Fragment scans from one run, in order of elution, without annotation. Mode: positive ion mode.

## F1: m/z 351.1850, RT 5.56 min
109.064   9
112.113   7
121.100   7
123.088   8
124.075   10
145.066   8
149.025   28
159.080   9
168.138   7
194.151   11
197.034   7
201.129   8
205.131   15
208.069   7
221.115   12
222.045   7
222.126   7
235.144   11
263.172   11
275.150   8
280.136   9
293.144   19
301.147   12
333.206   14
333.222   12
334.156   8
334.222   9
351.180   100

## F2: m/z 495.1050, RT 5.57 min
112.112   74
142.089   80
157.046   100
179.125   59
182.159   85
195.065   72
213.092   49
220.182   54
241.063   57
258.160   55
283.120   53
306.132   53
308.155   62
314.209   54
314.222   77
317.040   91
334.692   51
350.241   69
367.205   58
385.279   59
424.227   64
432.245   59
451.168   76
459.809   57
476.860   68
477.260   83
477.285   76
477.314   51

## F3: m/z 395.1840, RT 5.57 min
89.062   24
100.123   26
112.113   31
114.087   42
133.097   37
137.097   21
143.092   23
148.041   32
150.032   29
177.029   33
194.114   23
208.084   42
212.163   40
213.208   35
226.179   76
226.190   71
249.202   26
261.120   58
282.256   39
313.152   37
313.195   23
314.191   28
321.125   32
337.213   25
373.199   38
377.197   21
389.217   24
395.183   100

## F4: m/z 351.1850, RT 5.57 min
98.098   34
112.082   20
121.067   30
123.044   30
123.087   99
126.128   32
127.082   33
136.075   32
139.077   34
149.023   28
149.033   26
159.036   21
177.105   20
180.183   22
191.080   24
204.989   21
206.079   24
220.989   47
221.113   33
229.135   30
266.154   24
269.157   27
293.132   100
293.181   28
306.272   40
323.112   35
333.178   41
333.204   64

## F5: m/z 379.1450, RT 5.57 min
79.058   6
100.109   4
107.083   9
123.081   4
123.119   4
137.101   9
139.081   4
147.121   11
149.024   5
206.094   4
215.077   4
233.155   100
234.156   10
249.049   4
251.089   6
259.092   4
262.152   7
263.093   5
280.121   4
291.159   8
297.187   6
319.152   5
320.166   9
333.160   5
361.207   14
361.256   6
362.241   4
362.282   6

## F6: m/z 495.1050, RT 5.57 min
112.113   48
114.091   100
136.048   35
149.019   39
162.095   39
167.080   33
168.102   43
186.879   47
193.129   58
196.196   33
199.145   33
206.050   34
213.017   35
247.145   91
248.207   40
265.108   42
281.181   36
294.080   49
309.163   34
372.807   78
374.704   90
394.326   34
395.179   36
396.225   65
424.241   65
442.813   40
460.147   35
487.382   63

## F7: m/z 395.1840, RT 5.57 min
81.074   21
114.093   19
120.086   16
130.091   19
138.089   18
145.079   15
149.028   24
153.077   16
173.089   18
175.032   18
181.965   16
205.086   18
212.168   28
215.068   20
218.141   31
226.182   100
274.185   18
277.100   17
289.152   22
296.195   18
305.161   24
306.090   18
334.218   21
353.999   23
354.153   18
373.192   31
378.241   31
393.208   29

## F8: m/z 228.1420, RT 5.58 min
91.052   3
97.065   5
100.959   7
105.068   4
117.067   4
119.088   7
120.083   4
128.059   4
147.114   7
147.131   4
153.076   5
157.098   6
167.091   3
171.105   50
172.115   18
184.117   6
185.126   14
186.125   3
187.121   7
188.063   4
198.127   8
199.133   18
199.141   8
200.144   7
212.143   100
213.150   92
213.164   15
214.158   16

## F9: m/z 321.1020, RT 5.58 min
83.085   13
100.116   18
119.083   17
121.103   22
123.123   19
139.072   12
147.122   12
148.000   16
151.064   14
151.122   21
181.109   13
193.086   12
194.093   28
206.120   18
217.099   18
221.070   19
221.082   24
233.116   19
233.128   16
233.166   17
238.178   13
239.075   14
240.101   17
249.116   14
261.109   100
261.120   23
262.109   20
316.086   14

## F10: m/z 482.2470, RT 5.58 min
84.079   59
114.094   42
152.144   64
159.081   46
170.043   39
174.007   43
183.132   39
210.171   48
210.184   39
220.117   36
233.090   39
242.162   85
283.243   53
333.269   52
335.216   70
341.026   53
346.169   63
364.177   100
372.147   41
395.341   46
439.132   39
446.247   44
446.260   95
447.265   35
464.259   73
464.276   40
474.368   42
482.240   48

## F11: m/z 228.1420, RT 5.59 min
77.038   3
79.061   3
81.077   3
91.053   10
105.070   4
119.085   7
121.101   4
123.083   3
123.117   3
129.069   4
147.117   8
147.129   3
159.082   3
170.101   3
171.105   30
172.105   5
172.114   7
172.119   3
184.114   11
185.118   9
186.123   5
198.117   3
198.132   11
199.133   6
199.144   5
212.146   60
213.152   100
214.155   7

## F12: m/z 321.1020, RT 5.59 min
79.053   18
82.045   22
86.069   17
99.044   16
111.049   23
120.092   17
123.050   30
163.112   19
166.092   23
166.161   26
194.087   16
207.054   17
218.093   31
221.166   26
223.095   41
231.144   16
233.117   43
239.072   19
239.176   45
240.097   17
240.115   30
261.104   53
261.115   100
262.129   28
263.115   17
281.120   19
303.164   24
305.225   21

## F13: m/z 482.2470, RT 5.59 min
100.116   38
207.063   35
207.076   54
209.171   27
224.035   35
265.056   29
265.225   32
266.215   99
283.231   64
283.243   48
294.125   29
306.147   27
317.215   47
323.236   28
335.217   50
335.233   65
335.273   33
343.238   37
364.176   73
408.269   36
418.289   29
419.288   30
448.349   36
464.147   30
464.263   100
464.279   30
465.259   42
465.272   58

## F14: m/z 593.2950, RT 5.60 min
70.067   48
124.110   55
151.106   66
250.162   50
251.083   63
265.115   100
314.145   53
337.190   84
343.321   52
372.174   56
389.826   60
395.209   55
411.301   52
415.800   63
417.209   53
432.153   55
442.834   52
463.311   56
469.310   63
472.217   68
485.989   73
492.200   65
497.296   76
528.361   55
548.327   73
549.215   58
564.372   66
575.398   60

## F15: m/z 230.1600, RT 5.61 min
57.062   30
81.072   45
93.072   46
105.073   38
116.061   30
118.110   47
129.068   35
145.099   65
147.101   67
149.097   38
153.073   30
161.099   31
172.111   91
173.126   29
174.129   61
175.133   38
186.094   54
186.129   79
186.139   46
187.139   48
188.155   31
189.117   49
200.139   46
200.151   93
201.157   50
214.153   35
215.146   35
215.175   100

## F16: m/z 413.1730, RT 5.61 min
100.119   12
103.077   6
114.089   17
121.105   6
128.067   6
147.098   7
148.065   6
154.124   9
156.112   7
174.129   8
181.115   14
193.086   7
201.091   6
215.060   8
223.113   7
227.092   14
234.979   6
243.115   7
251.126   100
274.158   9
276.173   6
306.156   7
313.181   14
332.136   6
349.203   60
350.197   6
378.314   6
396.325   10

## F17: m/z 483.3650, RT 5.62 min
83.086   17
149.023   23
184.145   31
209.072   22
225.159   26
243.181   19
253.914   16
265.226   100
266.216   94
266.239   18
267.221   31
277.067   32
277.078   18
282.255   48
283.236   57
283.249   26
284.218   22
284.243   23
285.229   24
300.264   71
314.234   20
347.196   25
366.232   15
438.229   19
448.356   17
449.360   16
466.235   22
466.364   67

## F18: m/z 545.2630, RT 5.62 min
84.086   15
97.055   14
114.098   17
119.083   24
131.069   16
149.071   15
199.097   18
207.067   44
210.149   20
213.159   15
224.142   22
232.168   14
268.239   14
341.242   15
354.262   15
358.120   16
359.280   14
390.298   47
392.276   16
401.207   14
402.244   17
427.158   25
444.166   16
445.111   17
459.242   18
463.313   38
528.338   17
545.270   100

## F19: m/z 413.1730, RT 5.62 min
112.080   6
114.089   7
114.097   11
125.096   10
132.111   11
135.077   7
139.013   7
145.137   8
168.126   9
172.166   23
179.113   15
180.113   7
213.095   8
251.128   100
252.133   8
254.107   8
257.199   13
317.223   7
331.199   6
331.210   7
331.252   10
344.315   6
349.198   30
349.224   10
350.202   9
350.216   30
373.039   6
395.199   6

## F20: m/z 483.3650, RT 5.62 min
100.118   16
109.110   18
112.112   12
114.090   20
114.096   24
183.064   19
207.069   18
265.227   22
266.211   100
266.225   13
283.228   12
283.236   27
283.250   45
284.220   31
300.265   25
301.072   14
314.224   12
339.177   15
353.774   13
354.796   16
361.805   12
393.666   21
448.349   15
449.364   12
465.302   16
465.379   13
466.361   18
466.380   61

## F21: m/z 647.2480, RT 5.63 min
81.075   13
184.079   31
186.114   11
187.103   14
215.082   100
215.103   14
257.086   31
257.095   23
258.098   16
275.102   15
306.163   10
312.161   16
317.131   10
346.133   12
363.162   12
374.177   10
384.116   12
401.144   14
402.156   16
419.146   23
431.179   10
511.253   13
513.743   11
519.737   12
543.268   12
574.245   62
634.210   20
647.256   31

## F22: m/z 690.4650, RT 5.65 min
164.021   36
181.062   100
225.126   26
241.137   26
307.151   25
308.110   31
341.247   36
354.138   34
382.059   25
415.685   56
466.210   27
514.392   30
516.258   40
562.447   31
564.718   28
567.307   25
580.178   26
593.291   44
602.171   58
627.365   31
646.225   46
651.210   27
658.500   50
667.816   36
668.937   26
670.437   72
672.364   39
673.276   42

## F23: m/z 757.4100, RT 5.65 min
193.087   2
215.113   3
265.115   4
314.126   3
348.192   2
362.271   3
415.033   4
435.103   4
448.139   3
490.174   3
513.214   2
518.054   3
529.191   4
552.154   3
597.212   2
597.690   2
624.198   2
672.040   2
674.338   5
676.327   2
680.969   4
713.284   2
723.779   2
739.362   2
739.441   3
740.262   2
744.279   3
757.420   100

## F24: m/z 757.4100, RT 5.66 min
128.069   22
202.010   16
207.071   18
237.119   16
297.154   17
365.205   25
373.236   25
379.180   100
399.277   17
403.108   23
427.337   17
431.158   44
460.279   16
501.226   18
526.207   19
544.284   18
548.208   32
573.118   17
579.730   40
582.322   22
615.236   18
659.040   20
689.738   29
690.366   25
695.148   20
704.490   19
739.997   20
750.289   22

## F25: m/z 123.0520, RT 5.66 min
51.019   6
67.052   21
68.061   11
77.040   82
79.054   46
79.062   18
80.053   9
80.064   7
80.069   7
81.054   7
82.040   8
83.056   7
90.047   9
91.048   6
91.054   6
93.069   9
103.052   12
105.072   21
106.064   6
107.049   100
107.055   94
108.055   6
108.062   15
108.070   8

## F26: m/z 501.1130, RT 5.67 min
114.091   55
121.025   22
121.062   19
128.090   24
141.081   41
175.128   22
207.067   25
219.029   54
237.039   34
265.108   77
269.033   20
269.044   49
269.052   21
275.058   30
276.738   31
325.251   22
327.075   32
327.089   19
333.105   20
365.051   20
420.288   20
425.083   100
426.106   20
443.107   56
453.694   33
471.352   25
483.265   25
484.269   28

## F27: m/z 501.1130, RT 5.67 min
114.092   42
152.039   22
203.075   22
219.035   44
265.110   60
268.211   22
269.044   81
291.116   24
309.196   20
327.079   21
337.220   32
363.247   39
367.047   19
371.187   25
411.708   37
413.029   30
419.224   20
425.077   100
425.094   56
430.154   34
439.798   21
443.087   42
443.112   30
446.852   27
446.877   21
448.079   23
461.228   20
474.247   28

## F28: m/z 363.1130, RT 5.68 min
100.108   7
107.084   10
114.091   9
121.031   8
122.078   9
149.021   100
149.029   87
150.029   18
163.081   8
165.030   7
165.141   10
172.097   12
191.069   8
193.087   8
207.069   38
208.072   21
233.155   8
275.155   15
275.172   9
282.134   11
282.214   8
303.160   9
305.159   8
310.264   7
319.139   8
323.181   9
345.170   12
346.203   8

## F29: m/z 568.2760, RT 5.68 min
100.113   100
114.093   86
157.053   39
162.061   58
237.092   49
266.216   45
282.102   48
310.088   41
312.234   46
319.150   45
320.094   47
326.088   76
375.291   39
381.120   39
389.325   36
393.749   55
424.168   64
438.337   52
450.219   55
453.359   39
498.310   61
512.373   80
524.275   39
533.187   59
539.288   40
550.165   48

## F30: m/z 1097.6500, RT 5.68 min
139.081   27
263.094   43
295.053   33
374.932   29
478.303   29
484.338   39
552.695   50
648.113   27
686.819   29
739.321   41
790.598   27
821.957   27
854.097   34
870.341   31
877.245   37
908.793   80
910.817   100
918.347   47
925.473   33
938.335   34
991.476   30
1008.308   29
1009.806   40
1014.729   31
1074.236   33
1089.042   29
1089.847   29
1089.877   27

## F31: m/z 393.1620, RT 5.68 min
55.057   28
61.006   25
109.104   27
123.078   22
123.084   27
147.015   21
149.022   23
149.031   24
163.069   21
207.066   27
216.118   28
224.166   32
232.177   22
233.110   26
233.154   100
233.164   48
245.020   46
261.191   31
279.120   26
281.117   24
289.165   23
290.183   22
306.114   30
331.187   22
335.182   37
347.129   38
350.198   33
351.224   23

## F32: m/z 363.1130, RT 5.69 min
112.112   4
121.026   7
121.033   4
134.104   7
135.080   4
149.025   100
149.033   21
149.143   6
150.063   6
157.056   12
176.144   4
178.108   5
195.069   8
207.068   13
219.105   4
235.145   5
236.132   4
249.114   5
275.165   4
276.177   6
282.151   5
286.168   4
288.136   4
305.135   6
305.158   6
319.133   6
323.174   12
345.167   13

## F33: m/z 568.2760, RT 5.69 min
100.087   37
156.135   29
206.118   27
207.058   40
210.148   44
213.112   25
224.106   28
243.141   59
264.122   25
265.105   38
274.196   25
298.096   28
316.172   24
347.236   30
355.104   25
388.821   35
397.317   31
409.987   48
424.848   32
439.384   46
447.225   51
480.235   27
487.387   72
504.287   87
509.253   25
510.408   34
550.255   28
568.273   100

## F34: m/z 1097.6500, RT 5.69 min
199.111   7
222.112   6
411.104   9
576.762   10
581.262   7
595.293   12
680.221   7
726.709   7
767.330   8
807.255   9
811.524   9
815.207   7
843.226   7
866.917   8
868.481   11
882.200   7
895.336   12
924.386   18
943.617   8
986.369   8
992.935   13
1005.029   18
1037.474   8
1059.464   7
1074.944   7
1077.025   8
1089.039   11
1097.652   100

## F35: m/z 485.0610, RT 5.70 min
91.068   33
100.112   27
129.059   48
140.067   30
161.065   33
199.115   47
207.067   28
213.113   26
228.190   27
253.112   28
261.129   32
265.114   47
277.070   100
287.130   26
304.187   26
314.212   28
322.150   32
322.211   29
338.213   29
346.119   35
346.205   49
347.247   31
351.177   28
386.123   51
403.148   34
425.308   41
430.219   33
468.738   29

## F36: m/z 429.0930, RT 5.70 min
114.092   3
121.029   2
149.022   42
149.032   15
150.031   4
186.122   5
193.050   100
194.061   7
206.164   2
207.064   2
207.071   2
216.141   2
227.167   3
237.079   40
238.069   5
238.082   7
241.090   2
242.110   3
288.170   6
297.023   2
309.094   6
331.231   5
347.184   4
371.088   3
383.181   2
411.228   2
412.253   2
412.290   4

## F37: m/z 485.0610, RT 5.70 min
99.091   44
129.055   61
137.062   43
149.105   47
174.083   56
207.060   45
208.076   58
229.044   51
229.160   94
241.153   100
248.041   61
253.156   42
257.108   39
277.063   60
277.078   70
305.199   76
318.173   64
319.165   51
324.246   55
334.290   39
337.207   44
351.136   48
369.091   45
424.181   53
440.276   42
445.154   44
469.181   42
483.160   43

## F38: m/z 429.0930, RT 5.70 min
102.061   2
115.096   2
123.078   2
143.054   4
143.116   2
149.022   20
149.029   18
150.026   4
175.116   2
182.158   3
193.050   100
194.049   3
194.061   3
207.067   6
207.077   4
209.160   2
210.150   2
210.161   2
216.143   2
220.081   2
237.076   33
240.102   2
245.173   2
299.155   2
347.070   2
347.190   2
351.163   2
394.285   2

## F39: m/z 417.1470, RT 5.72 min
114.088   5
117.059   8
128.040   4
128.049   5
129.050   19
133.087   3
135.085   4
145.054   26
146.051   4
160.076   100
180.111   4
204.091   4
207.064   5
231.090   4
247.058   3
254.135   4
255.113   3
261.148   4
282.205   5
286.157   3
305.168   8
312.286   4
343.163   3
374.697   4
377.175   3
377.198   3
393.210   6
395.206   10

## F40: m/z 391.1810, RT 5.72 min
80.055   26
100.118   29
114.090   36
114.097   21
115.094   30
134.106   22
135.082   26
136.117   17
141.110   18
180.109   25
181.148   20
184.170   26
193.047   17
196.174   42
209.168   19
213.199   33
237.115   23
246.991   33
247.109   17
263.131   26
276.097   20
291.126   31
294.218   18
304.263   28
319.214   38
373.152   30
373.212   20
391.184   100

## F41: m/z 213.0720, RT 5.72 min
92.052   26
101.120   6
103.054   9
107.057   42
107.067   29
108.041   8
108.070   100
109.054   36
109.072   16
130.933   7
135.054   10
136.062   88
141.063   7
142.085   6
143.075   7
153.071   11
155.086   12
156.098   8
157.052   6
157.070   16
167.062   12
169.085   9
171.099   6
172.015   6
185.120   12
186.100   13
191.040   6
213.069   9

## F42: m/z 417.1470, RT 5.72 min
89.057   3
114.097   3
117.057   4
128.040   7
128.051   10
129.049   9
129.061   7
133.088   5
145.053   19
145.062   4
160.076   100
161.079   9
177.120   3
195.136   3
261.129   2
265.106   4
283.188   6
301.116   2
305.126   2
329.196   3
333.074   2
341.176   2
342.191   3
349.189   5
393.221   6
395.215   2
395.732   2
403.233   3

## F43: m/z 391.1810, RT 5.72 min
91.066   32
103.058   18
114.091   100
121.033   16
133.094   17
137.102   17
155.131   15
165.051   16
168.098   16
170.149   16
171.126   19
178.061   20
179.118   18
184.167   15
196.169   14
205.091   16
209.163   16
210.159   16
249.120   13
253.080   19
305.048   15
310.160   15
329.198   13
351.161   25
373.198   15
373.253   13
373.290   13
374.278   14

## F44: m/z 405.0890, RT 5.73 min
83.084   2
113.066   2
123.083   3
149.017   3
149.025   14
159.063   2
189.055   10
207.066   91
207.078   17
208.074   3
211.101   2
218.173   8
220.192   3
233.108   2
262.132   3
263.191   2
265.108   100
266.112   14
300.117   2
305.094   2
305.133   2
323.149   2
363.679   4
365.152   4
367.214   3
387.302   2
388.232   4
388.280   3

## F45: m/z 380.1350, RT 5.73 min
95.088   11
112.110   10
139.074   18
145.103   12
149.023   15
149.031   12
155.134   10
207.070   19
217.073   9
231.108   9
239.179   8
247.100   9
247.216   18
251.131   10
254.097   73
255.098   15
261.225   9
261.239   16
262.243   11
282.173   8
292.172   13
298.157   9
306.222   12
321.158   14
336.176   100
337.173   38
337.189   23
363.219   23

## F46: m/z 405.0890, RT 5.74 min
112.116   2
114.095   4
115.099   2
123.089   1
149.021   8
149.029   2
166.095   2
189.050   5
189.063   5
190.060   4
207.066   59
208.046   1
208.062   2
208.075   5
217.169   4
256.744   4
265.108   100
266.105   5
266.117   11
268.218   3
305.098   1
305.111   3
306.188   1
326.284   2
347.164   4
364.157   1
369.209   1
388.179   2

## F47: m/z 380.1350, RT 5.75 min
84.085   14
145.069   13
149.025   71
175.081   17
195.099   14
197.118   12
204.155   12
207.075   14
211.047   18
219.110   13
219.148   12
224.168   16
235.122   20
247.177   16
248.174   15
254.097   64
255.126   20
261.227   17
263.119   12
280.163   14
294.133   16
333.253   20
335.278   16
336.173   100
337.171   19
337.204   28
351.172   17
363.196   14

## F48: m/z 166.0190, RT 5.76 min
65.040   33
77.036   12
77.041   41
79.053   11
79.058   5
84.007   7
84.960   100
92.024   5
93.031   5
105.033   17
120.078   5
121.024   24
121.030   37
121.037   15
121.062   8
126.043   7
139.057   14
140.049   5
140.055   7
140.064   6
149.021   19
149.065   6
151.060   12
152.055   9
152.064   5

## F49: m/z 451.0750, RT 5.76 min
114.092   59
120.086   69
124.116   40
147.109   100
149.023   49
149.030   50
161.045   41
187.084   98
193.123   56
206.090   39
222.095   42
228.133   40
233.111   53
234.053   41
241.137   39
250.923   62
253.174   51
259.145   46
291.069   72
292.074   52
295.174   47
322.178   67
323.138   39
353.172   39
371.290   40
394.254   47
416.171   47
433.251   42

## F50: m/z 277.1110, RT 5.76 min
68.990   43
73.032   49
93.070   46
106.071   35
109.109   60
123.049   60
127.065   70
143.082   53
145.019   45
149.906   48
154.072   43
159.061   55
161.094   84
173.099   65
178.053   39
195.095   35
201.042   35
201.051   98
204.100   72
213.073   35
215.146   48
219.094   86
222.106   46
222.164   56
231.086   41
232.218   39
235.177   100
277.110   76

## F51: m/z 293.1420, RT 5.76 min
81.073   29
95.067   41
97.068   19
107.086   17
115.077   24
115.084   16
145.105   16
151.131   15
155.067   100
166.083   20
167.034   15
174.063   14
175.068   17
187.120   21
193.135   15
193.181   37
194.004   18
197.100   32
199.918   24
209.147   30
233.084   24
233.120   16
235.134   93
239.121   27
243.065   31
275.267   15
276.239   20
279.138   34

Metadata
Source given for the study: cover crops
Study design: Root exudates of about 19 cover crop species were profiled by untapped LC-MS/MS in data-dependent acquisition mode. Each species has about three replicates, alongside pooled QC and blank samples. The design supports comparing exudate profiles between species.
Preparation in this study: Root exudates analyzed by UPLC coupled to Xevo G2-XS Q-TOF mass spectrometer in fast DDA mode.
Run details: material: root exudate
Title: CoverCrop RootExudates LCMS/MS DDA
Accession: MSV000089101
